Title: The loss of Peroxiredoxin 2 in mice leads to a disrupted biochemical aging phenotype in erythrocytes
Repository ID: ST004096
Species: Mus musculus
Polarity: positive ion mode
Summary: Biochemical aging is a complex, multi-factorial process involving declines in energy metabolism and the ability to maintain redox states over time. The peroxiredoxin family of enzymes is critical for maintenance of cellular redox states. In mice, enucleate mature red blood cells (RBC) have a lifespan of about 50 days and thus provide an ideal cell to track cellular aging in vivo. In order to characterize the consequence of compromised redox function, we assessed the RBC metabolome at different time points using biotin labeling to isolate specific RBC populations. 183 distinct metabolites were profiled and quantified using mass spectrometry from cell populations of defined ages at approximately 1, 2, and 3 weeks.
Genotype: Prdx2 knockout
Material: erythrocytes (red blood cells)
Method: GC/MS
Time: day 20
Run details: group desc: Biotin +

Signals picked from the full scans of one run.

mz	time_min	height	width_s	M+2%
189.2	15.18	7.1e4	1	-
265.1	15.19	1.4e5	3	-
203.0	15.19	7.2e4	3	-
85.2	15.19	6.6e4	1	-
194.1	15.19	6.9e4	4	-
65.9	15.19	5.7e4	2	-
204.9	15.20	1.1e5	3	-
77.1	15.20	6.3e4	3	-
134.3	15.20	6.6e4	3	-
222.2	15.20	6.2e4	2	-
251.0	15.20	5.8e4	2	-
72.4	15.21	2.4e5	2	-
339.7	15.21	7.2e4	1	-
197.3	15.21	7.1e4	1	-
279.7	15.22	5.7e4	1	-
97.2	15.23	6.8e4	2	-
165.0	15.23	6.3e4	1	-
163.2	15.23	7.6e4	3	-
175.2	15.23	7.1e4	1	-
356.1	15.23	6.4e4	3	-
129.1	15.23	6.0e4	2	-
133.2	15.24	1.5e5	4	-
132.1	15.24	7.3e4	2	-
220.8	15.24	1.2e5	3	-
340.3	15.24	1.1e5	2	-
55.1	15.24	7.0e4	2	-
177.1	15.24	1.2e5	2	-
119.0	15.24	1.2e5	2	-
268.1	15.24	6.6e4	4	-
115.0	15.24	6.0e4	2	-
266.3	15.24	6.0e4	2	-
103.1	15.24	5.7e4	5	-
221.2	15.25	1.6e5	12	-
269.2	15.25	5.8e4	4	-
135.0	15.26	8.7e4	3	-
415.1	15.26	7.4e4	7	-
279.4	15.26	7.5e4	3	-
431.0	15.26	6.7e4	2	-
66.0	15.26	6.4e4	2	-
430.3	15.26	8.4e4	2	-
